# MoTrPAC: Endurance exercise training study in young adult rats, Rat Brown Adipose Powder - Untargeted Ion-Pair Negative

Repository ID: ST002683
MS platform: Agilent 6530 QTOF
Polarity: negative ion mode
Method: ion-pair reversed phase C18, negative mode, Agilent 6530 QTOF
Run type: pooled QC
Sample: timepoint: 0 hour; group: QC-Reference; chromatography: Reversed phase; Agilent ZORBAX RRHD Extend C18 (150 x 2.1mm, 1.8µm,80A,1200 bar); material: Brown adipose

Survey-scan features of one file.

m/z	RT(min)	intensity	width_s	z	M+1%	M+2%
379.296	11.21	2.6e3	5	1	30	-
178.977	11.21	2.5e3	4	-	-	-
446.196	11.21	2.0e3	5	-	-	-
84.991	11.21	1.8e3	3	-	-	-
116.928	11.22	4.8e3	13	-	-	-
459.194	11.22	2.7e3	6	1	22	-
112.986	11.22	1.8e3	9	-	-	-
395.150	11.24	7.0e3	15	1	23	-
241.011	11.24	3.4e3	8	-	-	-
133.924	11.24	2.5e3	12	-	-	-
1166.696	11.26	3.7e3	21	-	-	-
62.989	11.26	3.3e3	9	-	-	-
125.984	11.26	2.3e3	9	-	-	-
162.982	11.26	2.0e3	10	-	-	-
126.988	11.27	3.4e3	10	-	-	-
990.723	11.27	1.7e3	16	-	-	-
259.002	11.27	1.7e3	9	-	-	-
63.993	11.29	6.4e3	9	-	-	-
226.995	11.29	4.7e3	6	-	-	-
1124.086	11.29	1.9e3	9	1	71	36
161.914	11.31	6.1e3	32	-	-	-
207.012	11.31	4.8e3	5	-	-	-
99.926	11.31	2.9e3	14	-	-	-
1115.139	11.31	2.4e3	8	1	49	31
1093.155	11.32	4.6e3	10	1	36	31
128.950	11.32	2.8e3	15	-	-	-
535.084	11.32	2.1e3	6	-	-	-
1122.998	11.32	2.0e3	16	-	-	-
1159.104	11.32	1.8e3	6	1	43	-
826.786	11.34	7.7e3	20	-	-	-
911.764	11.34	6.1e3	21	1	10	13
1137.119	11.34	2.3e3	8	1	34	22
996.742	11.36	5.1e3	30	-	-	-
449.108	11.36	1.7e3	4	1	31	-
788.089	11.37	3.6e3	7	1	37	21
395.881	11.37	3.4e3	10	-	-	-
868.063	11.37	2.9e3	17	-	-	-
895.048	11.37	2.2e3	6	-	-	-
873.066	11.37	1.9e3	5	1	43	-
310.904	11.39	2.5e3	14	-	-	-
1038.019	11.41	2.6e3	26	-	-	-
607.149	11.44	2.0e3	5	1	26	-
415.213	11.46	3.1e3	7	-	-	-
412.194	11.46	1.9e3	5	-	-	-
437.194	11.46	1.8e3	5	-	-	-
399.323	11.47	6.6e3	8	1	30	-
402.298	11.47	5.6e3	8	1	25	-
339.302	11.47	3.3e3	8	1	27	-
143.108	11.47	1.7e3	6	-	-	-
217.003	11.49	1.8e3	17	-	-	-
830.099	11.49	1.8e3	6	-	-	-
808.118	11.51	3.8e3	6	1	40	15
882.080	11.52	3.4e3	7	1	27	-
967.056	11.52	3.1e3	7	1	27	-
369.240	11.52	2.4e3	7	1	32	-
231.944	11.54	6.8e3	37	-	-	-
712.125	11.54	3.4e3	7	1	24	-
797.102	11.54	3.1e3	7	-	-	-
627.147	11.54	2.5e3	5	-	-	-
1052.034	11.54	2.4e3	8	1	39	-
1137.013	11.54	1.9e3	8	1	30	-
360.240	11.56	6.4e3	6	1	25	-
919.023	11.56	2.6e3	9	1	70	21
423.235	11.56	2.0e3	6	-	-	-
733.807	11.57	2.1e3	6	-	-	-
343.261	11.67	2.8e3	5	-	-	-
477.184	11.69	7.3e3	5	-	-	-
168.990	11.69	5.7e3	6	-	-	-
433.114	11.70	2.5e3	6	-	-	-
357.313	11.74	3.7e3	10	1	37	-
283.264	11.74	1.9e3	36	-	-	-
201.023	11.79	5.9e3	5	-	-	-
485.335	11.79	2.8e3	9	1	40	-
259.002	11.84	3.0e3	6	-	-	-
1081.718	11.90	4.4e3	31	-	-	-
244.986	11.92	5.3e3	9	-	-	-
180.990	11.92	2.8e3	10	-	-	-
343.260	11.95	4.6e3	8	1	30	-
276.991	11.95	2.3e3	11	-	-	-
996.742	11.97	5.4e3	30	1	10	-
1166.696	11.99	3.8e3	27	-	-	-
509.191	11.99	2.4e3	9	-	-	-
943.998	12.02	3.5e3	6	2	65	-
357.312	12.02	3.2e3	7	1	22	-
211.134	12.05	2.2e3	5	-	-	-
305.023	12.07	2.3e3	5	-	-	-
432.272	12.09	7.4e3	7	1	29	-
990.726	12.09	3.5e3	5	-	-	-
1075.701	12.09	3.1e3	5	-	-	-
1160.679	12.09	2.4e3	5	-	-	-
143.991	12.10	3.6e3	8	-	-	-
1069.684	12.10	2.4e3	18	-	-	-
468.962	12.10	1.7e3	11	-	-	-
222.952	12.12	6.5e3	13	-	-	-
565.837	12.12	5.3e3	35	-	-	-
301.981	12.12	4.9e3	9	-	-	-
299.007	12.14	7.6e3	8	1	12	-
377.967	12.14	5.3e3	8	-	-	-
383.984	12.14	4.6e3	8	-	-	-
474.842	12.14	4.3e3	9	-	-	-
729.775	12.14	3.7e3	13	-	-	-
539.001	12.14	2.8e3	7	-	-	-
541.973	12.14	2.7e3	6	-	-	-
501.959	12.14	2.0e3	8	-	-	-
559.820	12.15	5.0e3	9	-	-	-
644.798	12.15	4.0e3	12	-	-	-
456.997	12.15	3.9e3	7	-	-	-
459.970	12.15	3.1e3	7	-	-	-
380.942	12.15	3.1e3	6	-	-	-
389.865	12.15	2.9e3	8	-	-	-
392.967	12.15	2.0e3	7	-	-	-
644.091	12.15	1.9e3	11	-	-	-
544.948	12.15	1.7e3	7	-	-	-
808.736	12.15	1.7e3	8	-	-	-
310.905	12.17	6.6e3	14	-	-	-
836.148	12.17	2.5e3	7	-	-	-
899.729	12.17	2.4e3	15	-	-	-
978.689	12.17	2.0e3	9	-	-	-
234.976	12.17	1.8e3	24	-	-	-
808.029	12.19	2.8e3	10	1	18	-
245.894	12.19	1.9e3	13	-	-	-
480.859	12.20	3.9e3	34	-	-	-
243.900	12.22	3.5e3	14	-	-	-
984.708	12.22	2.7e3	21	-	-	-
395.882	12.24	7.4e3	22	-	-	-
389.241	12.24	4.4e3	8	1	18	-
814.753	12.24	3.4e3	18	-	-	-
735.792	12.25	4.8e3	44	-	-	-
119.036	12.25	2.3e3	7	-	-	-
424.050	12.25	1.7e3	6	-	-	-
427.354	12.29	2.9e3	6	1	19	-
650.815	12.32	5.3e3	40	-	-	-
430.329	12.32	2.9e3	8	1	41	-
276.993	12.34	2.2e3	12	-	-	-
386.229	12.34	2.1e3	9	-	-	-
820.769	12.35	4.3e3	19	-	-	-
805.985	12.35	1.9e3	5	-	-	-
210.150	12.37	6.7e3	6	1	18	-
1160.679	12.37	2.4e3	46	-	-	-
405.081	12.37	2.2e3	6	-	-	-
311.123	12.37	2.0e3	6	-	-	-
408.056	12.39	5.5e3	6	-	-	-
410.051	12.39	2.9e3	7	-	-	-
905.747	12.40	3.8e3	15	-	-	-
1094.081	12.45	3.2e3	7	1	26	-
748.153	12.45	2.7e3	6	-	-	-
833.132	12.45	2.1e3	5	-	-	-
1088.063	12.45	1.8e3	6	-	-	-
309.001	12.45	1.7e3	9	-	-	-
924.127	12.47	4.0e3	6	1	33	-
1009.104	12.47	2.9e3	7	-	-	-
1003.086	12.47	2.6e3	6	1	30	-
918.109	12.47	2.3e3	5	-	-	-
1179.058	12.47	2.2e3	7	-	-	-
563.020	12.47	2.1e3	8	-	-	-
451.033	12.47	1.8e3	18	-	-	-
405.227	12.49	2.0e3	5	-	-	-
1173.041	12.49	1.7e3	8	-	-	-
481.015	12.50	2.3e3	17	-	-	-
341.005	12.50	2.1e3	22	-	-	-
401.002	12.50	1.9e3	13	-	-	-
557.027	12.52	1.9e3	10	-	-	-
573.036	12.52	1.6e3	12	-	-	-
487.025	12.52	1.6e3	11	-	-	-
549.022	12.54	1.9e3	9	-	-	-
230.987	12.55	2.7e3	10	-	-	-
499.011	12.55	2.2e3	13	-	-	-
483.013	12.57	1.8e3	12	-	-	-
591.030	12.57	1.6e3	14	-	-	-
294.983	12.59	3.5e3	5	-	-	-
990.724	12.59	3.0e3	38	-	-	-
579.034	12.59	1.8e3	9	-	-	-
443.018	12.59	1.7e3	22	-	-	-
477.022	12.60	1.8e3	8	-	-	-
1075.702	12.62	3.0e3	41	-	-	-
387.025	12.62	2.1e3	31	-	-	-
529.024	12.62	1.9e3	6	-	-	-
385.015	12.64	1.8e3	7	-	-	-
449.021	12.64	1.8e3	20	-	-	-
639.028	12.64	1.7e3	7	-	-	-
514.284	12.65	4.0e3	10	-	-	-
597.247	12.65	2.5e3	6	1	32	-
760.478	12.65	2.3e3	4	-	-	-
535.032	12.65	2.0e3	11	-	-	-
454.051	12.67	3.6e3	5	-	-	-
484.376	12.67	3.4e3	6	1	30	-
543.031	12.67	2.4e3	12	-	-	-
437.026	12.67	2.0e3	9	-	-	-
587.038	12.67	2.0e3	14	-	-	-
415.020	12.69	1.9e3	18	-	-	-
451.022	12.70	2.4e3	17	-	-	-
517.012	12.70	2.1e3	17	1	55	-
565.034	12.70	1.9e3	16	-	-	-
555.034	12.70	1.8e3	21	-	-	-
685.028	12.70	1.7e3	11	-	-	-
459.027	12.70	1.7e3	10	-	-	-
549.024	12.72	2.4e3	8	-	-	-
405.017	12.72	2.3e3	39	-	-	-
589.026	12.72	2.1e3	13	-	-	-
471.015	12.72	2.0e3	8	-	-	-
